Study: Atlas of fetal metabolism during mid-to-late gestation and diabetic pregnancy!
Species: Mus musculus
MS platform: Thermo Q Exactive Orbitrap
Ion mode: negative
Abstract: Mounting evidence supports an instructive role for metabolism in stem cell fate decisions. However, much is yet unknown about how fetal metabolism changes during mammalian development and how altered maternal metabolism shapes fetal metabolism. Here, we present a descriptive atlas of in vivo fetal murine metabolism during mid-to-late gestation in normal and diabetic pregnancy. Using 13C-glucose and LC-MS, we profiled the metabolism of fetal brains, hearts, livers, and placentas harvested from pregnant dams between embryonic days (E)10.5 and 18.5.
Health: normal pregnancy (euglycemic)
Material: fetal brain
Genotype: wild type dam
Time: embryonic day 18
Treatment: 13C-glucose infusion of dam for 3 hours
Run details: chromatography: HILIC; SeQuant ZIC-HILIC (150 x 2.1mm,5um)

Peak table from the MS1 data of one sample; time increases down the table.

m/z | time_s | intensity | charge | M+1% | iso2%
296.0798 | 141 | 9.2e4 | - | - | -
149.0256 | 141 | 3.9e4 | - | - | -
184.9503 | 141 | 3.8e4 | - | - | -
184.9520 | 141 | 3.5e4 | - | - | -
77.0376 | 141 | 2.7e4 | - | - | -
186.0747 | 141 | 1.8e4 | - | - | -
252.0350 | 141 | 1.6e4 | - | - | -
121.0226 | 145 | 8.9e4 | - | - | -
121.0238 | 145 | 8.5e4 | - | - | -
146.0259 | 145 | 6.3e4 | - | - | -
121.0630 | 145 | 5.9e4 | - | - | -
99.0067 | 145 | 4.4e4 | - | - | -
127.0492 | 145 | 3.9e4 | - | - | -
232.1168 | 145 | 3.8e4 | - | - | -
121.0311 | 145 | 3.7e4 | - | - | -
121.0089 | 145 | 2.3e4 | - | - | -
121.0189 | 145 | 2.3e4 | - | - | -
185.0256 | 145 | 1.8e4 | - | - | -
124.0052 | 145 | 1.0e4 | - | - | -
170.9946 | 148 | 2.0e5 | - | - | -
121.0394 | 148 | 1.4e5 | - | - | -
182.9342 | 148 | 1.2e5 | - | - | -
188.9841 | 148 | 1.2e5 | - | - | -
277.0574 | 148 | 8.6e4 | - | - | -
411.1851 | 148 | 8.1e4 | 1 | 26 | -
183.0639 | 148 | 1.6e4 | - | - | -
94.9910 | 148 | 1.6e4 | - | - | -
229.0697 | 148 | 1.3e4 | - | - | -
130.9290 | 151 | 6.9e4 | - | - | -
123.9000 | 151 | 6.1e4 | - | - | -
114.9342 | 151 | 4.6e4 | - | - | -
184.9336 | 151 | 3.4e4 | - | - | -
257.0756 | 151 | 3.3e4 | - | - | -
279.0544 | 151 | 3.2e4 | - | - | -
132.8657 | 151 | 3.1e4 | - | - | -
116.9323 | 151 | 2.0e4 | - | - | -
134.8630 | 151 | 1.9e4 | - | - | -
285.0705 | 151 | 1.7e4 | - | - | -
418.1253 | 151 | 1.4e4 | - | - | -
360.1384 | 151 | 1.3e4 | - | - | -
74.0229 | 151 | 1.0e4 | - | - | -
304.0761 | 154 | 1.1e5 | - | - | -
182.9552 | 154 | 1.1e5 | - | - | -
105.9339 | 154 | 4.8e4 | - | - | -
132.9272 | 154 | 3.2e4 | - | - | -
263.0627 | 154 | 3.0e4 | - | - | -
125.8978 | 154 | 2.6e4 | - | - | -
479.2107 | 154 | 2.0e4 | - | - | -
107.9321 | 154 | 2.0e4 | - | - | -
452.1669 | 154 | 1.8e4 | - | - | -
174.0208 | 154 | 1.8e4 | - | - | -
144.0433 | 154 | 1.7e4 | - | - | -
275.1015 | 154 | 1.5e4 | - | - | -
121.0382 | 157 | 1.6e5 | - | - | -
217.1060 | 157 | 4.0e4 | - | - | -
121.0158 | 157 | 3.6e4 | - | - | -
276.0525 | 157 | 1.8e4 | - | - | -
253.0783 | 157 | 1.8e4 | - | - | -
242.9806 | 157 | 1.8e4 | - | - | -
325.0627 | 157 | 1.4e4 | - | - | -
125.0224 | 157 | 1.3e4 | - | - | -
254.0681 | 157 | 1.1e4 | - | - | -
100.0206 | 161 | 3.9e4 | - | - | -
210.0056 | 161 | 2.9e4 | - | - | -
167.0514 | 161 | 2.5e4 | - | - | -
197.0206 | 161 | 2.1e4 | - | - | -
138.9853 | 161 | 1.9e4 | - | - | -
126.0539 | 161 | 1.8e4 | - | - | -
436.0994 | 161 | 1.7e4 | - | - | -
399.1205 | 161 | 1.3e4 | - | - | -
200.0012 | 161 | 1.3e4 | - | - | -
151.0490 | 164 | 1.2e5 | - | - | -
290.0269 | 164 | 5.8e4 | - | - | -
144.0102 | 164 | 3.6e4 | - | - | -
140.9759 | 164 | 3.4e4 | - | - | -
166.0284 | 164 | 3.1e4 | - | - | -
204.0312 | 164 | 1.7e4 | - | - | -
284.1228 | 164 | 1.2e4 | - | - | -
268.0689 | 164 | 1.2e4 | - | - | -
297.9147 | 164 | 1.2e4 | - | - | -
222.0186 | 164 | 1.1e4 | - | - | -
160.9674 | 164 | 1.1e4 | - | - | -
278.1122 | 164 | 1.0e4 | - | - | -
206.0445 | 167 | 1.9e5 | - | - | -
177.0205 | 167 | 1.2e5 | - | - | -
122.9654 | 167 | 8.7e4 | - | - | -
355.0949 | 167 | 3.7e4 | - | - | -
199.0159 | 167 | 3.7e4 | - | - | -
215.0451 | 167 | 3.6e4 | - | - | -
166.9551 | 167 | 3.1e4 | - | - | -
228.9296 | 167 | 3.0e4 | - | - | -
421.1651 | 167 | 2.3e4 | - | - | -
316.0423 | 167 | 2.0e4 | - | - | -
156.9411 | 167 | 1.8e4 | - | - | -
410.0388 | 167 | 1.7e4 | - | - | -
277.1172 | 167 | 1.6e4 | - | - | -
186.9632 | 167 | 1.6e4 | - | - | -
188.0003 | 167 | 1.5e4 | - | - | -
182.9818 | 167 | 1.4e4 | - | - | -
134.9709 | 167 | 1.4e4 | - | - | -
288.0556 | 167 | 1.3e4 | - | - | -
140.9634 | 167 | 1.3e4 | - | - | -
432.0204 | 167 | 1.1e4 | - | - | -
172.9557 | 170 | 1.8e5 | - | - | -
113.0335 | 170 | 1.6e5 | - | - | -
250.0345 | 170 | 1.5e5 | - | - | -
188.9371 | 170 | 6.8e4 | - | - | -
377.1389 | 170 | 6.1e4 | - | - | -
217.1171 | 170 | 5.9e4 | - | - | -
312.0086 | 170 | 4.8e4 | - | - | -
272.0166 | 170 | 4.2e4 | - | - | -
298.9110 | 170 | 3.7e4 | - | - | -
151.0049 | 170 | 3.2e4 | - | - | -
204.9111 | 170 | 3.2e4 | - | - | -
187.1064 | 170 | 2.6e4 | - | - | -
138.0538 | 170 | 2.6e4 | - | - | -
343.0606 | 170 | 2.5e4 | - | - | -
209.0882 | 170 | 2.3e4 | - | - | -
266.0084 | 170 | 2.2e4 | - | - | -
121.0432 | 170 | 2.1e4 | - | - | -
377.9798 | 170 | 1.7e4 | - | - | -
320.8926 | 170 | 1.7e4 | - | - | -
491.9868 | 170 | 1.6e4 | - | - | -
235.9513 | 170 | 1.6e4 | - | - | -
244.9035 | 170 | 1.5e4 | - | - | -
258.1440 | 170 | 1.5e4 | - | - | -
210.0421 | 170 | 1.4e4 | - | - | -
160.9471 | 170 | 1.3e4 | - | - | -
273.0740 | 170 | 1.2e4 | - | - | -
74.9919 | 170 | 1.1e4 | - | - | -
137.9845 | 170 | 1.1e4 | - | - | -
192.0312 | 173 | 4.1e4 | - | - | -
217.0015 | 173 | 2.6e4 | - | - | -
173.9554 | 173 | 2.3e4 | - | - | -
232.9226 | 173 | 1.9e4 | - | - | -
168.9973 | 173 | 1.7e4 | - | - | -
175.0592 | 173 | 1.5e4 | - | - | -
174.9524 | 173 | 1.5e4 | - | - | -
255.0456 | 173 | 1.4e4 | - | - | -
260.9265 | 173 | 1.2e4 | - | - | -
162.0208 | 177 | 1.5e5 | 1 | 8 | 15
194.9038 | 177 | 8.0e4 | - | - | -
184.9657 | 177 | 7.2e4 | - | - | -
158.0438 | 177 | 3.2e4 | - | - | -
166.0593 | 177 | 2.6e4 | - | - | -
284.0865 | 177 | 2.5e4 | - | - | -
206.9476 | 177 | 2.5e4 | - | - | -
152.0442 | 177 | 2.3e4 | - | - | -
116.0414 | 177 | 1.2e4 | - | - | -
290.0607 | 180 | 7.6e4 | - | - | -
197.9611 | 180 | 5.5e4 | - | - | -
252.0855 | 180 | 4.4e4 | - | - | -
133.9896 | 180 | 3.5e4 | - | - | -
460.1901 | 180 | 3.2e4 | - | - | -
167.0440 | 180 | 2.9e4 | - | - | -
138.9393 | 180 | 2.4e4 | - | - | -
314.1333 | 180 | 1.8e4 | - | - | -
199.9583 | 180 | 1.7e4 | - | - | -
119.0693 | 180 | 1.5e4 | - | - | -
325.1046 | 180 | 1.3e4 | - | - | -
392.0283 | 180 | 1.3e4 | - | - | -
227.0651 | 183 | 1.9e5 | 1 | 11 | -
263.0418 | 183 | 3.7e4 | - | - | -
397.1695 | 183 | 3.2e4 | - | - | -
249.0473 | 183 | 2.7e4 | - | - | -
438.1514 | 183 | 1.8e4 | - | - | -
100.0384 | 183 | 1.5e4 | - | - | -
226.0462 | 183 | 1.5e4 | - | - | -
311.0472 | 183 | 1.3e4 | - | - | -
465.1947 | 183 | 1.3e4 | - | - | -
446.1743 | 186 | 1.5e5 | 1 | 20 | -
255.0866 | 186 | 4.6e4 | - | - | -
182.9277 | 186 | 4.2e4 | - | - | -
281.0870 | 186 | 2.7e4 | - | - | -
261.0416 | 186 | 1.5e4 | - | - | -
218.0571 | 186 | 1.4e4 | - | - | -
202.9999 | 186 | 1.3e4 | - | - | -
194.9378 | 186 | 1.2e4 | - | - | -
184.9243 | 186 | 1.2e4 | - | - | -
225.0747 | 186 | 1.2e4 | - | - | -
149.0446 | 190 | 6.8e4 | - | - | -
220.1050 | 190 | 6.3e4 | - | - | -
222.0750 | 190 | 4.6e4 | - | - | -
310.1133 | 190 | 3.3e4 | - | - | -
111.0067 | 190 | 3.0e4 | - | - | -
282.1000 | 190 | 1.4e4 | - | - | -
218.0844 | 190 | 1.2e4 | - | - | -
182.9898 | 193 | 1.2e5 | - | - | -
218.1376 | 193 | 5.4e4 | - | - | -
163.0693 | 193 | 5.1e4 | - | - | -
218.1101 | 193 | 3.8e4 | - | - | -
459.1923 | 193 | 3.0e4 | - | - | -
215.1016 | 193 | 2.8e4 | - | - | -
456.2317 | 193 | 2.8e4 | - | - | -
166.0204 | 193 | 2.1e4 | - | - | -
218.1154 | 193 | 1.8e4 | - | - | -
407.1434 | 193 | 1.8e4 | - | - | -
218.0748 | 193 | 1.2e4 | - | - | -
473.1511 | 193 | 1.2e4 | - | - | -
259.0121 | 193 | 1.2e4 | - | - | -
